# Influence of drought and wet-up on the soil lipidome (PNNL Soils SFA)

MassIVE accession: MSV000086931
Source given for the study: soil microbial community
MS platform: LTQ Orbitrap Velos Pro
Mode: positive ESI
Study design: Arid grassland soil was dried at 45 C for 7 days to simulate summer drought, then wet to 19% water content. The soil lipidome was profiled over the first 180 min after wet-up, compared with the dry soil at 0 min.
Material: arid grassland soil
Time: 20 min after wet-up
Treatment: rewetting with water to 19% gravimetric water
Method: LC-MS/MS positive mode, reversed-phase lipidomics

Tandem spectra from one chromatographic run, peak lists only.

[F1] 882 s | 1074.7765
(622.6006 11)
(654.6054 100)
(655.4133 3)
(718.6398 3)
(732.7196 3)
(750.6625 12)
(768.7028 5)
(786.6597 9)
(928.7599 4)
(942.8085 22)
(984.8253 3)
(1038.8430 13)
(1042.7925 5)
(1056.8116 17)

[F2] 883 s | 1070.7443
(173.1273 21)
(201.1220 21)
(296.1951 25)
(382.3663 31)
(410.3625 18)
(461.2681 16)
(479.3841 57)
(512.2821 18)
(564.4717 59)
(592.4640 27)
(625.3699 39)
(643.3793 48)
(661.3873 15)
(1070.7351 100)

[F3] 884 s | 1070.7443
(592.4299 5)
(625.3844 5)
(643.3830 44)
(661.3652 100)
(662.3101 2)
(887.5726 2)
(905.7506 6)
(1034.8467 2)
(1052.7413 30)
(1053.8345 3)

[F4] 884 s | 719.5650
(227.1477 4)
(245.1768 18)
(358.3076 14)
(475.4152 15)
(493.5251 2)
(578.5704 2)
(588.4755 21)
(606.4998 100)
(683.6272 5)
(691.7659 3)
(700.7817 7)
(701.6406 30)
(702.6765 3)

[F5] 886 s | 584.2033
(237.0068 18)
(238.0223 7)
(238.9964 12)
(311.1239 2)
(313.0792 2)
(373.0729 5)
(534.1142 19)
(535.1162 100)
(565.4132 5)
(566.4667 6)

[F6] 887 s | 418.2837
(285.1878 17)
(299.2226 11)
(360.2784 7)
(361.2451 9)
(362.2818 11)
(375.3296 16)
(376.3329 18)
(382.4695 8)
(389.4461 12)
(390.2858 20)
(399.3359 63)
(400.3458 100)
(401.3455 76)
(402.3167 38)

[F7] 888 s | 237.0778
(135.0855 5)
(149.1473 5)
(163.1242 9)
(175.0697 5)
(177.0744 9)
(181.1960 5)
(187.0996 4)
(193.2386 4)
(195.0277 14)
(201.1627 11)
(207.0707 6)
(209.1828 7)
(219.0305 100)
(223.0670 3)

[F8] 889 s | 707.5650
(227.1163 2)
(245.1335 15)
(358.2587 9)
(463.3704 10)
(481.3813 3)
(576.4285 14)
(594.4431 100)
(595.1078 3)
(679.5433 3)
(689.5774 12)

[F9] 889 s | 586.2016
(237.0786 62)
(238.0792 41)
(239.0754 100)
(240.0762 24)
(241.0716 16)
(311.0972 3)
(313.0949 8)
(314.0942 3)
(315.0917 4)

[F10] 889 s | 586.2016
(237.0479 7)
(238.0385 5)
(239.0227 14)
(240.0776 4)
(241.1172 3)
(373.1488 2)
(375.0859 3)
(535.3518 3)
(536.3134 11)
(537.1749 100)
(567.5204 4)
(568.5062 6)

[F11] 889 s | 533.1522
(236.9933 100)
(311.0408 27)
(465.2884 3)
(487.4466 3)
(514.4626 8)
(515.4338 13)

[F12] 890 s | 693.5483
(132.1014 8)
(185.1643 18)
(199.1800 8)
(213.1586 9)
(227.1747 6)
(231.1696 28)
(350.3042 7)
(368.3150 7)
(421.3779 7)
(435.3932 95)
(463.3876 100)
(577.5290 9)
(651.5659 7)
(675.5803 6)

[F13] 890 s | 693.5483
(231.1055 16)
(344.2258 11)
(463.5032 12)
(562.4735 15)
(576.4983 9)
(579.8843 12)
(580.5037 100)
(594.4250 57)
(637.4037 4)
(651.5975 4)
(657.5890 5)
(665.6505 6)
(674.7753 15)
(675.5718 43)

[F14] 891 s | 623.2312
(312.2987 10)
(399.4415 4)
(411.3955 4)
(499.4119 4)
(511.2283 4)
(555.3543 10)
(563.4742 4)
(565.3470 34)
(567.3128 29)
(579.5889 4)
(587.5836 10)
(604.5826 31)
(605.5396 100)
(606.5359 6)

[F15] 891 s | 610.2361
(237.0546 3)
(533.1187 13)
(553.5327 3)
(554.3065 4)
(564.5067 3)
(565.4878 3)
(566.7108 3)
(567.6093 8)
(573.5630 3)
(574.5034 9)
(582.5258 3)
(591.5198 52)
(592.5590 100)
(593.3300 4)

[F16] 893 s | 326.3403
(183.0698 16)
(214.1157 7)
(228.1439 14)
(243.1420 6)
(253.1536 6)
(258.2623 7)
(265.2771 28)
(270.2495 8)
(271.1609 31)
(282.1518 12)
(290.1333 8)
(292.0529 13)
(308.2021 100)
(309.1590 17)

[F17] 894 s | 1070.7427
(173.1279 17)
(183.1118 14)
(201.1228 21)
(282.1800 13)
(296.1948 14)
(479.3800 19)
(493.3987 31)
(530.2963 14)
(564.4748 16)
(578.4880 29)
(611.3561 16)
(629.3602 31)
(1011.6456 95)
(1070.7356 100)

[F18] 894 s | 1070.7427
(578.3632 6)
(592.4111 3)
(611.5087 5)
(625.3943 3)
(629.3889 41)
(643.4164 26)
(647.3585 100)
(661.4076 66)
(665.4661 3)
(887.7611 3)
(905.8256 7)
(1011.7825 11)
(1052.7772 49)
(1053.8529 5)

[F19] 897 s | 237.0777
(194.9691 20)
(201.1132 9)
(208.0694 14)
(219.1785 100)
(222.9884 32)

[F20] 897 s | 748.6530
(435.3777 100)
(712.5670 5)
(730.5688 30)
(731.5667 5)

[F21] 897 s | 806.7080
(435.3988 100)
(436.0208 2)
(747.9388 11)
(748.6862 28)
(788.6912 9)

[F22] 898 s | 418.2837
(153.0110 43)
(154.0403 12)
(193.1016 13)
(194.0442 7)
(263.2421 9)
(285.2133 7)
(375.2555 11)
(382.3340 8)
(389.3563 16)
(390.3238 46)
(399.3128 56)
(400.3141 100)
(401.2868 47)
(402.3161 15)

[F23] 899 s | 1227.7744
(536.4189 11)
(698.7169 4)
(713.5144 12)
(826.5980 65)
(839.6776 18)
(850.7361 3)
(861.6570 5)
(951.8189 8)
(952.6550 63)
(1098.8021 5)
(1099.7781 100)
(1191.9752 4)
(1195.8209 4)
(1209.8704 14)

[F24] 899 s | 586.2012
(236.9976 7)
(238.0025 5)
(238.9928 17)
(239.9518 4)
(241.0331 4)
(313.0745 4)
(373.1509 2)
(374.1978 2)
(374.9990 2)
(535.3995 3)
(536.2589 8)
(537.1183 100)
(567.4607 8)
(568.4771 9)

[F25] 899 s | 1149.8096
(609.5977 7)
(627.5659 10)
(680.6973 6)
(751.6144 7)
(752.6984 8)
(1014.0557 5)
(1080.6709 8)
(1081.7223 7)
(1106.0186 7)
(1106.7334 6)
(1113.8242 13)
(1117.9668 17)
(1131.8602 100)
(1133.0360 6)

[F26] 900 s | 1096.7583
(592.4728 5)
(625.4901 2)
(629.4749 3)
(643.4598 46)
(647.4656 5)
(661.4161 100)
(662.1370 4)
(913.8231 3)
(931.6836 5)
(1038.8759 5)
(1078.8562 31)

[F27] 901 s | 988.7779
(111.0437 1)
(143.0700 2)
(988.7752 100)

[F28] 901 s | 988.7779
(970.8809 100)

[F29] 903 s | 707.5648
(227.1310 5)
(245.1534 21)
(358.2709 19)
(435.4297 2)
(463.4141 16)
(481.4387 3)
(576.4844 23)
(593.8323 11)
(594.5273 100)
(639.4589 2)
(671.6489 2)
(679.5801 3)
(688.7805 4)
(689.6227 22)

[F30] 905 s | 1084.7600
(625.3420 3)
(643.4280 26)
(657.5003 5)
(661.4059 100)
(671.4880 4)
(675.4399 16)
(679.5760 2)
(689.4279 6)
(919.7675 4)
(1048.9264 2)
(1052.6311 2)
(1066.7959 29)

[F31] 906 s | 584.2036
(236.9963 15)
(237.9949 7)
(238.9808 12)
(313.0711 2)
(373.0954 5)
(515.3622 2)
(535.0831 100)
(565.5012 10)
(566.4739 19)

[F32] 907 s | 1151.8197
(759.4845 1)
(885.8123 1)
(934.6149 4)
(977.7986 1)
(1006.5361 1)
(1013.2994 1)
(1083.8429 2)
(1107.9327 2)
(1115.8580 3)
(1116.9727 2)
(1119.9376 3)
(1133.8547 17)
(1134.7806 3)
(1151.8134 100)

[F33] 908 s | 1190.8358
(650.6298 12)
(662.6859 37)
(680.6958 42)
(740.7151 17)
(758.7314 15)
(790.6810 20)
(910.9329 11)
(1064.8562 13)
(1100.9198 17)
(1122.8817 13)
(1144.9907 12)
(1146.9285 12)
(1158.8149 21)
(1172.8389 100)

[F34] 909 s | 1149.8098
(567.4653 15)
(663.5635 14)
(685.4859 12)
(749.6425 13)
(925.6661 12)
(1020.8112 13)
(1048.0022 14)
(1073.8134 25)
(1080.6366 12)
(1113.9598 12)
(1117.8646 23)
(1131.8721 100)
(1133.0009 13)
(1133.6665 12)

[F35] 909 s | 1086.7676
(643.6569 10)
(644.5051 25)
(645.4666 13)
(661.3712 42)
(662.4669 100)
(663.4271 50)
(921.6617 5)
(948.8994 6)
(984.9493 5)
(1028.9504 5)
(1042.8403 4)
(1050.9368 5)
(1068.7961 46)
(1069.6995 5)

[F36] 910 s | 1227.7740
(536.3286 5)
(692.5878 5)
(713.4218 17)
(826.5201 54)
(839.6890 14)
(861.4349 9)
(949.5984 3)
(952.6110 73)
(1099.7700 100)
(1192.0458 4)
(1195.9375 7)
(1209.9167 37)
(1210.9025 6)
(1219.0244 4)

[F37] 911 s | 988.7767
(143.0699 2)
(988.7755 100)

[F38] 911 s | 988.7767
(970.9210 100)

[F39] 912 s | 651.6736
(95.0849 7)
(123.1161 3)
(135.1163 4)
(203.1777 4)
(307.1506 5)
(326.3408 59)
(376.3934 14)
(435.4290 10)
(436.4136 24)
(439.4254 19)
(481.4328 8)
(510.4860 44)
(591.5444 56)
(609.5546 100)

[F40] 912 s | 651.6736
(326.3170 100)
(510.5167 8)
(583.4036 4)
(591.5413 4)
(595.3536 3)
(609.6112 9)
(615.5322 4)
(633.5125 32)
(634.5656 4)

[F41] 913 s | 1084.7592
(643.4951 17)
(661.4724 100)
(675.4761 2)
(919.7136 4)
(1066.7518 14)

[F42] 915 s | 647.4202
(177.0539 3)
(479.2327 7)
(535.2955 49)
(591.3583 86)
(605.5606 2)
(647.4196 100)

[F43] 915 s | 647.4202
(506.4658 2)
(535.3193 10)
(579.4348 2)
(591.3652 100)
(592.1056 3)
(605.5830 2)
(628.7520 3)
(629.5269 15)

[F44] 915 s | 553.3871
(95.0849 19)
(109.1006 16)
(125.1067 17)
(149.1323 12)
(223.0959 33)
(225.0750 43)
(275.1267 14)
(277.1060 80)
(281.1374 33)
(293.1370 20)
(331.1894 29)
(343.1900 16)
(349.1992 35)
(553.3906 100)

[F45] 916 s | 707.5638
(132.1016 7)
(150.0771 3)
(199.1799 27)
(200.1638 4)
(227.1750 10)
(245.1852 24)
(277.2160 3)
(350.3044 7)
(368.3147 7)
(435.3932 100)
(463.3878 57)
(481.3985 4)
(538.5180 4)
(563.5129 3)

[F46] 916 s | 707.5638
(227.1130 3)
(245.1344 13)
(358.2648 9)
(463.4046 10)
(566.5334 3)
(576.5430 16)
(593.8951 11)
(594.5170 100)
(639.2632 4)
(671.5679 4)
(679.5521 5)
(688.7922 9)
(689.6041 32)
(690.5169 3)

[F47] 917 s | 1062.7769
(201.1228 36)
(296.1955 33)
(314.2061 33)
(397.2443 29)
(408.3846 25)
(436.3770 35)
(496.3077 30)
(505.3980 79)
(572.4774 21)
(590.4879 59)
(591.3857 45)
(609.3946 100)
(618.4825 36)
(627.4022 26)

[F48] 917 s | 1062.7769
(558.3323 5)
(591.4223 6)
(609.4167 37)
(627.4362 100)
(913.6846 3)
(931.6400 6)
(1044.7592 30)
(1045.7832 3)

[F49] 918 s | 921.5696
(625.3264 58)
(642.6415 3)
(643.3539 42)
(903.5936 100)

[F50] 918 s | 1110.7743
(592.4883 3)
(625.4534 3)
(627.5480 4)
(628.5426 9)
(629.5391 5)
(643.4725 27)
(661.4220 100)
(675.3887 5)
(945.8465 3)
(1052.1818 3)
(1052.9590 18)
(1078.9590 3)
(1092.8575 34)

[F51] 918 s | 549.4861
(233.2217 4)
(251.2140 13)
(299.2485 19)
(341.2022 11)
(357.1969 7)
(413.3517 12)
(425.3002 12)
(465.5100 4)
(479.3788 4)
(481.3464 100)
(493.3425 7)
(513.5165 4)
(530.7126 10)
(531.5077 48)

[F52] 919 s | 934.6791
(381.1770 6)
(501.5349 3)
(519.4608 9)
(537.4972 100)
(726.8297 4)
(727.5037 10)
(916.6575 12)
(917.5637 10)

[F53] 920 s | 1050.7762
(609.5504 15)
(627.4360 100)
(919.7391 7)
(937.8107 2)
(1006.7640 2)
(1032.7922 32)
(1033.6034 5)

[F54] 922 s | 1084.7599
(606.4083 1)
(639.4611 2)
(643.4301 7)
(657.4682 13)
(661.4470 25)
(675.4101 37)
(676.3615 2)
(901.7990 1)
(919.6806 2)
(971.7225 2)
(1040.5364 2)
(1066.7960 20)
(1067.7112 1)
(1084.7743 100)

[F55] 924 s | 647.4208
(379.3928 5)
(423.2436 12)
(479.2647 57)
(480.3132 6)
(535.3126 60)
(536.3279 8)
(579.4252 5)
(591.4009 100)
(592.2702 5)
(605.6587 8)
(611.5298 6)
(628.8194 18)
(629.5718 52)
(630.6667 3)

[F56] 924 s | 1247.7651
(556.4034 10)
(692.4548 7)
(733.5455 13)
(839.5928 20)
(846.5231 49)
(952.6426 77)
(1071.7103 4)
(1086.9509 5)
(1099.0210 12)
(1099.7418 100)
(1100.4608 3)
(1211.7614 4)
(1215.9281 5)
(1229.9020 25)

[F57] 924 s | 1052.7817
(609.5854 7)
(610.4695 12)
(611.3855 19)
(627.5149 44)
(628.4114 90)
(629.4605 69)
(725.4736 7)
(726.5834 12)
(834.6793 6)
(921.8851 6)
(1016.8521 11)
(1020.7421 9)
(1034.7855 100)
(1035.6600 31)

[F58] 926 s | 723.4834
(353.3681 3)
(411.3148 6)
(425.4507 4)
(429.4871 3)
(568.5411 10)
(655.4155 3)
(665.6198 6)
(677.7354 2)
(686.6117 3)
(687.6248 8)
(704.6266 27)
(705.6041 100)
(706.5407 12)

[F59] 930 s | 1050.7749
(591.4830 2)
(609.4639 24)
(627.4000 100)
(641.5623 4)
(690.9625 3)
(848.6279 2)
(919.5130 5)
(993.0973 2)
(1014.8832 5)
(1032.8521 29)
(1033.7373 5)
(1034.9678 2)

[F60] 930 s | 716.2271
(184.0728 31)
(237.0784 22)
(264.2676 17)
(265.2514 11)
(281.0500 12)
(282.2781 46)
(300.2884 31)
(341.0163 20)
(353.3400 32)
(355.0690 44)
(429.0870 15)
(662.6063 73)
(680.6165 100)
(698.6289 45)

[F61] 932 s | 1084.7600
(592.4724 4)
(625.3813 4)
(643.4114 44)
(647.4855 3)
(661.4041 100)
(675.3946 3)
(679.5754 2)
(919.7335 4)
(1066.7458 21)

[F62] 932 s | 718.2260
(357.1446 12)
(373.1112 17)
(429.0941 29)
(430.1441 23)
(431.0912 58)
(445.1342 18)
(446.1624 14)
(447.1538 33)
(653.1611 14)
(669.0484 100)
(681.6757 25)
(683.1042 58)
(699.6429 69)
(700.6347 45)

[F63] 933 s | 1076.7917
(119.0852 48)
(210.0994 51)
(264.1540 53)
(413.7679 55)
(422.4044 45)
(460.2198 45)
(468.3107 49)
(490.7752 51)
(496.3217 50)
(519.3116 47)
(609.3934 100)
(861.4009 51)
(923.4092 50)
(1031.2046 48)

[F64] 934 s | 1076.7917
(591.4587 3)
(609.3943 19)
(627.3832 100)
(628.5692 2)
(654.9616 3)
(945.6403 10)
(963.8615 2)
(1040.7996 5)
(1044.7776 3)
(1058.8019 33)
(1059.9299 3)
(1076.7982 73)

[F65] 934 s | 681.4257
(381.3830 24)
(457.1761 13)
(481.2125 18)
(495.2677 10)
(513.2386 100)
(535.2957 21)
(537.2748 32)
(569.3010 51)
(591.3586 20)
(593.3380 13)
(625.3633 10)
(639.5659 15)
(645.6280 18)
(647.4204 14)

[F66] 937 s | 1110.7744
(592.3105 5)
(625.5158 5)
(643.4037 50)
(657.3790 4)
(661.3925 100)
(675.4292 6)
(679.4071 3)
(945.7495 3)
(1052.8113 5)
(1092.8610 28)

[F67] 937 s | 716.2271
(147.0649 6)
(149.0446 9)
(184.0728 53)
(221.0849 5)
(223.0627 13)
(237.0784 62)
(266.9981 16)
(281.0502 28)
(285.0088 12)
(299.0618 9)
(341.0167 55)
(355.0689 100)
(359.0272 22)
(429.0869 17)

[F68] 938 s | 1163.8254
(615.7800 7)
(878.6138 7)
(936.8870 7)
(970.2136 7)
(1001.7681 11)
(1105.1500 9)
(1105.8152 10)
(1114.7932 7)
(1120.0955 8)
(1127.7606 21)
(1131.9458 14)
(1145.7820 100)
(1146.5225 19)
(1147.1908 15)

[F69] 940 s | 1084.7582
(592.3566 5)
(625.4479 4)
(643.3881 46)
(647.3948 3)
(661.3732 100)
(675.5233 2)
(679.4080 3)
(901.6500 3)
(919.7863 4)
(1066.7616 21)

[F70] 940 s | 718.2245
(164.0927 24)
(184.0726 100)
(185.0769 10)
(237.0778 40)
(238.0783 12)
(239.0753 12)
(281.0500 14)
(283.0482 15)
(341.0177 21)
(343.0150 26)
(355.0685 59)
(356.0699 28)
(357.0666 67)
(431.0875 24)

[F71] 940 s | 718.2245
(373.0997 20)
(429.0679 38)
(430.1410 29)
(431.1099 73)
(445.1244 17)
(446.1556 17)
(447.1500 33)
(653.0776 17)
(668.5860 33)
(669.2180 82)
(681.6348 22)
(683.1357 83)
(699.6525 99)
(700.6302 100)

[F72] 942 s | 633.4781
(331.1873 14)
(349.1854 19)
(492.5257 6)
(497.4406 7)
(509.3989 12)
(547.4213 5)
(565.3792 33)
(575.5259 4)
(577.5135 5)
(591.6268 9)
(597.6414 11)
(615.5132 100)
(616.4780 8)

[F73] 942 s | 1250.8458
(533.4694 7)
(781.4722 8)
(837.5396 12)
(950.6910 6)
(954.5742 7)
(1102.7249 9)
(1164.0857 10)
(1165.0634 17)
(1208.0265 6)
(1214.8021 10)
(1215.8124 7)
(1218.8950 11)
(1232.8579 100)
(1233.6934 25)

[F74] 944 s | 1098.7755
(620.4091 4)
(625.4024 5)
(643.3802 17)
(657.4935 3)
(661.4138 100)
(671.3948 10)
(675.4186 10)
(689.4879 27)
(933.8949 4)
(985.8485 3)
(1054.8215 4)
(1062.8464 4)
(1080.7888 30)
(1081.6459 5)

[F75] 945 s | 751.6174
(605.6696 9)
(629.6510 22)
(633.6386 2)
(647.6461 100)
(648.5005 3)
(665.6642 43)
(691.7041 4)
(709.6874 46)
(733.5951 49)
(734.3737 2)

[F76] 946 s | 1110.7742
(592.4475 3)
(625.4792 7)
(643.4211 45)
(657.4050 3)
(661.3966 100)
(675.5334 5)
(1052.7478 6)
(1092.8154 29)

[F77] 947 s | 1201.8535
(678.1588 10)
(824.8525 11)
(945.8096 8)
(1084.7831 8)
(1118.0891 15)
(1133.1116 11)
(1133.8041 12)
(1142.0543 12)
(1143.7371 31)
(1157.6777 12)
(1165.7626 21)
(1169.8282 18)
(1183.8907 100)
(1185.0388 17)

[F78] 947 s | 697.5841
(250.0850 9)
(498.4290 7)
(566.5120 9)
(592.5947 6)
(630.5493 12)
(638.6328 4)
(639.5929 10)
(641.4775 4)
(648.5720 93)
(661.4518 19)
(665.4952 4)
(678.7734 28)
(679.6260 100)
(680.5515 15)

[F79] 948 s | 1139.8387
(625.3978 6)
(643.3254 26)
(644.5062 31)
(661.4668 25)
(662.3805 18)
(842.6006 7)
(861.5976 8)
(1081.8549 10)
(1103.9082 17)
(1107.8811 10)
(1110.0516 5)
(1112.0378 7)
(1121.8510 100)
(1122.9886 7)

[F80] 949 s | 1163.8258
(733.4838 8)
(912.8602 6)
(1077.5024 6)
(1095.6913 8)
(1099.5609 8)
(1117.8523 9)
(1119.8215 7)
(1127.9849 9)
(1131.8386 23)
(1145.7854 100)
(1146.9320 10)

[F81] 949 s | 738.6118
(481.4411 2)
(549.4556 2)
(593.4435 2)
(678.7047 2)
(679.5823 6)
(680.5643 15)
(693.6055 4)
(701.8472 3)
(702.6847 6)
(703.5569 3)
(706.5602 3)
(719.7053 27)
(720.6396 100)
(721.6061 8)

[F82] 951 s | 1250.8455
(529.2076 7)
(601.4473 6)
(837.5046 51)
(861.7700 8)
(972.6470 8)
(1136.8503 8)
(1156.8539 10)
(1164.8439 25)
(1182.1549 7)
(1207.0021 9)
(1215.0203 18)
(1218.9480 13)
(1232.8579 100)
(1233.7904 30)

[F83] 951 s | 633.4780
(331.1920 11)
(349.1786 18)
(423.2579 4)
(509.2980 7)
(565.3943 20)
(575.4927 4)
(577.3542 12)
(591.5480 7)
(597.4754 8)
(601.5251 4)
(615.4418 100)
(616.6096 7)

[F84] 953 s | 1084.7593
(592.4566 4)
(625.4122 4)
(633.4990 2)
(643.4114 43)
(661.4122 100)
(679.4336 3)
(919.7021 3)
(1066.7737 18)

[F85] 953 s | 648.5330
(250.1353 10)
(252.1865 5)
(421.3603 8)
(444.4020 5)
(470.3401 5)
(498.3699 8)
(507.5016 14)
(524.4104 7)
(538.4285 7)
(552.4642 6)
(592.4545 16)
(606.4316 13)
(630.5013 100)
(631.4573 8)

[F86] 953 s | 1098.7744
(620.5020 6)
(635.4462 8)
(643.4592 11)
(657.4399 25)
(661.5305 80)
(671.4218 21)
(675.4462 93)
(689.5428 38)
(766.8307 12)
(915.8733 7)
(1062.8605 9)
(1066.8062 6)
(1080.8436 100)
(1081.7083 9)

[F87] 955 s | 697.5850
(250.1044 8)
(252.2070 4)
(271.2409 3)
(430.3962 3)
(498.4264 6)
(552.5021 3)
(566.4460 9)
(592.5325 4)
(630.5126 14)
(648.5037 100)
(678.5885 3)
(679.6055 19)
(680.5592 8)
(697.5826 8)

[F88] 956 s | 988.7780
(970.9354 100)

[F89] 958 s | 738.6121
(481.2860 2)
(549.4251 2)
(675.6821 3)
(679.6553 3)
(680.5902 7)
(692.6820 3)
(693.6837 4)
(702.6774 9)
(703.4980 6)
(706.6125 3)
(710.6831 3)
(719.6864 15)
(720.6171 100)
(721.5869 10)

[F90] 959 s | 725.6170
(198.0640 8)
(250.1081 32)
(252.1393 15)
(292.2047 10)
(498.4071 10)
(566.4683 11)
(630.5421 12)
(648.5540 68)
(667.6273 10)
(680.5577 12)
(689.6299 11)
(706.7369 27)
(707.6485 100)
(725.6237 35)

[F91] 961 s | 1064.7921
(609.3739 17)
(610.4263 5)
(623.4826 8)
(627.3741 100)
(640.5516 9)
(641.4922 32)
(933.7145 5)
(978.5974 6)
(1006.6916 5)
(1020.7640 5)
(1028.9181 12)
(1032.8728 9)
(1046.7786 87)
(1047.7732 21)
